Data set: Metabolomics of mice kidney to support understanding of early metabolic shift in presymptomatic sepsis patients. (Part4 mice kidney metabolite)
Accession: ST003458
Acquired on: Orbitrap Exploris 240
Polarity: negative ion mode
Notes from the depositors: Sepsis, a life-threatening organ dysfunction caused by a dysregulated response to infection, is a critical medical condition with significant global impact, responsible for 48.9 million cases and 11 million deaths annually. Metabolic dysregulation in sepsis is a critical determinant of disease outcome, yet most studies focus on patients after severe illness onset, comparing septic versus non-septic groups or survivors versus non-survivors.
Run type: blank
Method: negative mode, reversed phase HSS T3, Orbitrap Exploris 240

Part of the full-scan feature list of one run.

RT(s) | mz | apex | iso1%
15 | 158.939 | 3.4e4 | -
15 | 301.885 | 3.4e4 | -
15 | 143.865 | 2.5e4 | -
15 | 232.859 | 2.4e4 | -
16 | 91.912 | 1.1e5 | -
16 | 171.879 | 5.0e4 | -
16 | 151.897 | 4.0e4 | -
17 | 148.879 | 8.9e4 | -
17 | 224.921 | 3.0e4 | -
17 | 259.816 | 2.4e4 | -
17 | 133.907 | 1.3e5 | -
17 | 210.880 | 4.6e4 | -
17 | 265.890 | 3.8e4 | -
17 | 293.885 | 3.5e4 | -
17 | 126.874 | 3.4e4 | -
17 | 107.907 | 3.0e4 | -
17 | 106.944 | 2.9e4 | -
17 | 283.856 | 2.8e4 | -
17 | 89.941 | 2.5e4 | -
18 | 103.920 | 5.3e4 | -
18 | 181.907 | 3.5e4 | -
19 | 539.787 | 3.9e4 | -
19 | 171.941 | 2.5e4 | -
19 | 186.934 | 2.4e4 | -
20 | 498.785 | 7.7e4 | -
20 | 654.720 | 7.1e4 | -
20 | 138.860 | 6.7e4 | -
20 | 161.926 | 5.3e4 | -
20 | 330.887 | 4.9e4 | -
20 | 500.784 | 4.6e4 | -
20 | 646.686 | 3.8e4 | -
20 | 320.864 | 3.3e4 | -
20 | 123.911 | 3.2e4 | -
20 | 612.719 | 2.9e4 | -
20 | 188.908 | 2.9e4 | -
20 | 613.718 | 2.5e4 | -
20 | 463.794 | 1.2e5 | 27
20 | 274.859 | 1.1e5 | 13
20 | 232.931 | 7.2e4 | -
20 | 188.941 | 5.2e4 | -
20 | 87.925 | 4.8e4 | -
20 | 660.709 | 4.1e4 | -
20 | 533.775 | 2.9e4 | -
21 | 144.943 | 1.4e5 | -
21 | 102.934 | 1.2e5 | -
21 | 349.868 | 9.9e4 | -
21 | 316.870 | 7.1e4 | -
21 | 237.930 | 5.4e4 | -
21 | 209.927 | 5.0e4 | -
21 | 509.798 | 4.9e4 | -
21 | 280.869 | 4.4e4 | -
21 | 334.880 | 4.3e4 | -
21 | 339.838 | 4.2e4 | -
21 | 309.856 | 4.1e4 | -
21 | 387.794 | 4.0e4 | -
21 | 321.872 | 3.8e4 | -
21 | 469.782 | 3.6e4 | -
21 | 175.942 | 3.1e4 | -
21 | 162.934 | 3.1e4 | -
21 | 447.815 | 3.1e4 | -
21 | 525.808 | 3.1e4 | -
21 | 235.910 | 3.0e4 | -
21 | 292.869 | 2.9e4 | -
21 | 119.932 | 2.8e4 | -
21 | 101.952 | 2.5e4 | -
22 | 159.869 | 1.1e5 | -
22 | 197.940 | 1.0e5 | -
22 | 100.905 | 8.7e4 | -
22 | 453.786 | 8.0e4 | -
22 | 611.717 | 7.8e4 | -
22 | 188.933 | 7.8e4 | -
22 | 128.878 | 7.6e4 | -
22 | 200.933 | 7.3e4 | -
22 | 121.913 | 6.2e4 | -
22 | 189.932 | 5.8e4 | -
22 | 263.866 | 5.5e4 | -
22 | 117.936 | 5.2e4 | -
22 | 100.953 | 5.2e4 | -
22 | 203.906 | 5.1e4 | -
22 | 172.938 | 4.9e4 | -
22 | 92.920 | 4.9e4 | -
22 | 100.904 | 4.8e4 | -
22 | 147.939 | 4.6e4 | -
22 | 162.893 | 3.9e4 | -
22 | 492.794 | 3.8e4 | -
22 | 169.945 | 3.7e4 | -
22 | 229.937 | 3.6e4 | -
22 | 185.947 | 3.5e4 | -
22 | 343.870 | 3.2e4 | -
22 | 568.719 | 2.9e4 | -
22 | 460.799 | 2.7e4 | -
22 | 294.869 | 2.6e4 | -
22 | 566.721 | 2.5e4 | -
22 | 178.904 | 2.4e4 | -
22 | 182.897 | 1.0e5 | -
22 | 416.797 | 9.5e4 | -
22 | 172.868 | 8.4e4 | -
22 | 145.941 | 7.6e4 | -
22 | 210.885 | 7.5e4 | -
22 | 482.790 | 7.5e4 | 33
22 | 138.907 | 7.2e4 | -
22 | 554.720 | 6.9e4 | 15
22 | 334.864 | 6.7e4 | -
22 | 270.866 | 6.6e4 | -
22 | 298.835 | 6.3e4 | -
22 | 142.947 | 5.8e4 | -
22 | 328.828 | 5.4e4 | -
22 | 207.919 | 5.3e4 | -
22 | 197.890 | 5.0e4 | -
22 | 159.887 | 4.9e4 | -
22 | 335.862 | 4.9e4 | -
22 | 262.858 | 4.8e4 | -
22 | 163.929 | 4.7e4 | -
22 | 153.900 | 4.6e4 | -
22 | 252.830 | 4.3e4 | -
22 | 342.871 | 4.1e4 | -
22 | 562.727 | 4.0e4 | -
22 | 408.789 | 4.0e4 | -
22 | 420.790 | 3.9e4 | -
22 | 297.827 | 3.9e4 | -
22 | 316.801 | 3.6e4 | -
22 | 340.855 | 3.4e4 | -
22 | 599.717 | 3.1e4 | -
22 | 253.773 | 2.9e4 | -
22 | 601.689 | 2.8e4 | -
22 | 321.841 | 2.7e4 | -
22 | 349.836 | 2.6e4 | -
22 | 305.860 | 2.5e4 | -
22 | 361.857 | 2.5e4 | -
22 | 414.802 | 2.5e4 | -
23 | 170.871 | 1.3e5 | -
23 | 232.764 | 1.1e5 | -
23 | 193.877 | 4.2e4 | -
23 | 459.799 | 3.9e4 | -
23 | 418.796 | 3.7e4 | -
23 | 564.727 | 3.6e4 | -
23 | 161.885 | 3.2e4 | -
23 | 236.759 | 2.9e4 | -
23 | 149.887 | 2.6e4 | -
23 | 486.786 | 2.6e4 | -
24 | 230.766 | 7.4e4 | -
24 | 178.880 | 6.9e4 | -
24 | 215.926 | 4.2e4 | -
24 | 183.848 | 3.1e4 | -
24 | 406.768 | 3.0e4 | -
24 | 248.887 | 2.8e4 | -
24 | 199.887 | 2.7e4 | -
25 | 334.838 | 1.3e5 | -
25 | 234.761 | 8.0e4 | -
25 | 199.936 | 7.3e4 | -
25 | 212.882 | 5.3e4 | -
25 | 126.952 | 3.1e4 | -
26 | 162.839 | 1.3e5 | -
26 | 255.770 | 3.0e4 | -
27 | 189.858 | 2.5e4 | -
27 | 187.861 | 4.4e4 | -
28 | 336.835 | 4.9e4 | -
29 | 160.842 | 1.2e5 | -
30 | 100.905 | 4.2e4 | -
33 | 455.758 | 3.5e4 | -
33 | 200.940 | 2.4e4 | -
34 | 208.934 | 2.8e4 | -
37 | 315.864 | 1.0e5 | -
39 | 205.936 | 5.0e4 | -
40 | 223.902 | 1.2e5 | -
40 | 208.934 | 3.1e4 | -
44 | 158.908 | 4.6e4 | -
44 | 223.839 | 2.8e4 | -
44 | 171.904 | 2.6e4 | -
46 | 155.910 | 5.9e4 | -
47 | 195.907 | 3.5e4 | -
47 | 216.870 | 3.3e4 | -
48 | 238.875 | 1.2e5 | -
48 | 275.919 | 6.9e4 | -
48 | 169.907 | 6.8e4 | -
49 | 195.811 | 7.8e4 | -
49 | 145.881 | 9.0e4 | -
49 | 455.786 | 3.3e4 | -
52 | 352.853 | 7.3e4 | -
52 | 203.844 | 3.1e4 | -
52 | 159.894 | 2.7e4 | -
52 | 203.889 | 2.7e4 | -
52 | 342.825 | 2.6e4 | -
52 | 129.867 | 1.4e5 | -
52 | 133.907 | 1.2e5 | -
52 | 213.873 | 9.8e4 | -
52 | 123.878 | 8.7e4 | -
52 | 293.885 | 8.6e4 | -
52 | 148.879 | 8.4e4 | -
52 | 197.808 | 7.3e4 | -
52 | 165.844 | 6.7e4 | -
52 | 220.909 | 6.3e4 | -
52 | 230.843 | 4.6e4 | -
52 | 157.863 | 4.6e4 | -
52 | 159.860 | 3.0e4 | -
52 | 255.861 | 2.7e4 | -
52 | 267.887 | 2.7e4 | -
53 | 248.904 | 8.9e4 | -
53 | 228.846 | 7.4e4 | -
53 | 210.879 | 6.5e4 | -
53 | 257.819 | 5.0e4 | -
53 | 285.853 | 3.3e4 | -
53 | 295.882 | 3.2e4 | -
53 | 228.897 | 2.8e4 | -
54 | 145.941 | 5.6e4 | -
54 | 255.822 | 5.0e4 | -
54 | 240.872 | 4.7e4 | -
54 | 199.805 | 4.0e4 | -
55 | 141.913 | 5.2e4 | -
55 | 173.876 | 3.7e4 | -
57 | 144.923 | 1.2e5 | -
57 | 85.947 | 1.0e5 | -
57 | 265.890 | 9.6e4 | -
57 | 303.913 | 8.7e4 | -
57 | 242.887 | 7.2e4 | -
57 | 283.856 | 6.9e4 | -
57 | 119.908 | 5.7e4 | -
57 | 101.934 | 4.1e4 | -
57 | 150.876 | 3.3e4 | -
57 | 158.939 | 2.9e4 | -
57 | 257.857 | 2.7e4 | -
57 | 217.871 | 2.7e4 | -
57 | 128.871 | 2.6e4 | -
57 | 99.926 | 2.6e4 | -
57 | 212.876 | 2.5e4 | -
58 | 362.875 | 1.1e5 | 29
59 | 219.950 | 1.4e5 | -
59 | 278.903 | 1.4e5 | -
59 | 118.993 | 1.1e5 | -
59 | 204.974 | 1.0e5 | -
59 | 194.990 | 9.3e4 | -
59 | 168.949 | 9.1e4 | -
59 | 295.905 | 6.5e4 | -
59 | 175.983 | 6.3e4 | -
59 | 221.988 | 6.1e4 | -
59 | 296.913 | 5.6e4 | -
59 | 148.984 | 5.5e4 | -
59 | 258.952 | 4.7e4 | -
59 | 223.963 | 4.4e4 | -
60 | 218.970 | 1.0e5 | -
60 | 201.071 | 8.5e4 | -
60 | 75.009 | 5.7e4 | -
60 | 298.924 | 5.3e4 | -
60 | 203.087 | 4.8e4 | -
60 | 195.968 | 4.8e4 | -
60 | 270.929 | 4.7e4 | -
60 | 203.074 | 4.4e4 | -
60 | 198.942 | 4.1e4 | -
60 | 250.908 | 3.3e4 | -
60 | 170.946 | 3.0e4 | -
61 | 193.927 | 1.3e5 | -
61 | 323.884 | 1.3e5 | -
61 | 280.941 | 1.3e5 | -
61 | 103.931 | 1.2e5 | -
61 | 320.886 | 1.2e5 | -
61 | 304.914 | 1.0e5 | -
61 | 298.914 | 4.7e4 | -
61 | 104.929 | 1.2e5 | -
61 | 148.919 | 1.1e5 | -
61 | 182.955 | 9.5e4 | -
61 | 192.929 | 7.9e4 | -
61 | 148.939 | 4.6e4 | -
61 | 322.887 | 4.5e4 | -
61 | 365.884 | 4.2e4 | -
61 | 257.955 | 3.0e4 | -
62 | 154.974 | 6.2e4 | -
62 | 108.989 | 5.7e4 | -
63 | 239.903 | 8.7e4 | -
63 | 230.956 | 6.0e4 | -
63 | 155.909 | 3.7e4 | -
63 | 221.947 | 3.2e4 | -
63 | 220.909 | 4.2e4 | -
63 | 308.864 | 3.6e4 | -
64 | 210.884 | 4.6e4 | -
64 | 328.904 | 4.0e4 | -
64 | 472.834 | 3.7e4 | -
64 | 242.944 | 2.5e4 | -
65 | 258.916 | 1.2e5 | -
65 | 84.991 | 3.5e4 | -
65 | 443.831 | 2.8e4 | -
66 | 140.917 | 9.3e4 | -
66 | 138.860 | 4.3e4 | -
66 | 122.907 | 3.8e4 | -
67 | 232.925 | 1.2e5 | -
67 | 228.846 | 1.1e5 | -
67 | 157.863 | 1.1e5 | -
67 | 128.878 | 7.7e4 | -
67 | 171.879 | 6.8e4 | -
67 | 102.957 | 5.8e4 | -
67 | 370.869 | 5.5e4 | -
67 | 159.860 | 5.0e4 | -
67 | 292.891 | 3.8e4 | -
67 | 261.814 | 1.3e5 | -
67 | 154.947 | 1.3e5 | -
67 | 220.845 | 1.2e5 | -
67 | 217.851 | 1.2e5 | -
67 | 222.842 | 8.7e4 | -
67 | 280.825 | 8.3e4 | -
67 | 119.908 | 7.9e4 | -
67 | 183.848 | 7.6e4 | -
67 | 260.816 | 7.2e4 | -
67 | 158.847 | 7.0e4 | -
67 | 185.845 | 5.4e4 | -
67 | 310.902 | 5.4e4 | -
67 | 232.764 | 4.2e4 | -
67 | 218.817 | 4.2e4 | -
67 | 220.814 | 3.2e4 | -
67 | 218.963 | 2.7e4 | -
68 | 100.934 | 1.4e5 | -
68 | 174.829 | 1.1e5 | -
68 | 278.828 | 9.8e4 | -
68 | 275.880 | 7.1e4 | -
68 | 241.758 | 5.4e4 | -
68 | 251.787 | 5.4e4 | -
68 | 242.852 | 5.2e4 | -
68 | 96.960 | 4.3e4 | -
68 | 269.845 | 3.6e4 | -
68 | 333.838 | 3.5e4 | -
68 | 176.826 | 3.3e4 | -
68 | 134.895 | 3.3e4 | -
69 | 231.871 | 1.3e5 | -
69 | 176.817 | 1.2e5 | -
69 | 180.813 | 1.0e5 | -
69 | 210.950 | 9.8e4 | -
69 | 228.960 | 9.4e4 | -
69 | 185.884 | 4.5e4 | -
69 | 249.789 | 3.4e4 | -
69 | 247.885 | 2.7e4 | -
69 | 227.879 | 2.6e4 | -
69 | 182.955 | 2.5e4 | -
70 | 257.914 | 7.7e4 | -
70 | 285.909 | 4.0e4 | -
70 | 187.861 | 5.0e4 | -
71 | 238.875 | 1.1e5 | -
71 | 133.907 | 9.8e4 | -
71 | 122.894 | 9.1e4 | -
71 | 293.885 | 8.0e4 | -
71 | 275.918 | 6.6e4 | -
71 | 155.910 | 5.7e4 | -
71 | 224.921 | 5.6e4 | -
71 | 244.884 | 5.3e4 | -
71 | 232.859 | 5.3e4 | -
71 | 125.899 | 5.2e4 | -
71 | 214.893 | 4.9e4 | -
71 | 283.856 | 4.9e4 | -
71 | 169.907 | 4.8e4 | -
71 | 234.856 | 4.6e4 | -
71 | 106.944 | 4.5e4 | -
71 | 246.965 | 4.2e4 | -
71 | 151.897 | 3.4e4 | -
71 | 158.908 | 3.3e4 | -
71 | 216.871 | 3.2e4 | -
71 | 215.927 | 3.2e4 | -
71 | 197.890 | 3.2e4 | -
71 | 189.858 | 3.1e4 | -
71 | 88.933 | 2.8e4 | -
71 | 124.891 | 2.7e4 | -
72 | 173.926 | 1.2e5 | -
72 | 144.923 | 1.1e5 | -
72 | 210.879 | 6.9e4 | -
72 | 101.934 | 4.6e4 | -
72 | 115.921 | 2.6e4 | -
73 | 133.904 | 2.7e4 | -
73 | 179.015 | 1.0e5 | -
73 | 157.016 | 1.0e5 | -
73 | 131.014 | 8.0e4 | -
73 | 192.991 | 7.4e4 | -
73 | 220.028 | 7.2e4 | -
73 | 251.002 | 6.4e4 | -
73 | 160.028 | 5.2e4 | -
73 | 249.994 | 4.2e4 | -
73 | 223.022 | 3.8e4 | -
73 | 238.000 | 3.8e4 | -
73 | 160.935 | 3.8e4 | -
73 | 133.012 | 3.5e4 | -
73 | 150.071 | 3.4e4 | -
73 | 143.932 | 3.0e4 | -
73 | 206.004 | 2.9e4 | -
74 | 220.986 | 1.2e5 | -
74 | 231.879 | 1.1e5 | 10
74 | 238.914 | 9.4e4 | -
74 | 248.943 | 9.1e4 | -
74 | 228.886 | 9.0e4 | -
74 | 238.997 | 8.8e4 | -
74 | 178.018 | 7.1e4 | -
74 | 130.017 | 6.7e4 | -
74 | 219.990 | 6.2e4 | -
74 | 161.024 | 6.1e4 | -
74 | 176.020 | 5.5e4 | -
74 | 230.883 | 5.3e4 | -
74 | 205.950 | 4.6e4 | -
74 | 194.924 | 4.6e4 | -
74 | 177.016 | 4.4e4 | -
74 | 195.921 | 4.2e4 | -
74 | 221.989 | 4.0e4 | -
74 | 191.995 | 3.8e4 | -
74 | 117.000 | 3.5e4 | -
74 | 222.025 | 3.2e4 | -
74 | 267.906 | 3.1e4 | -
74 | 89.005 | 2.8e4 | -
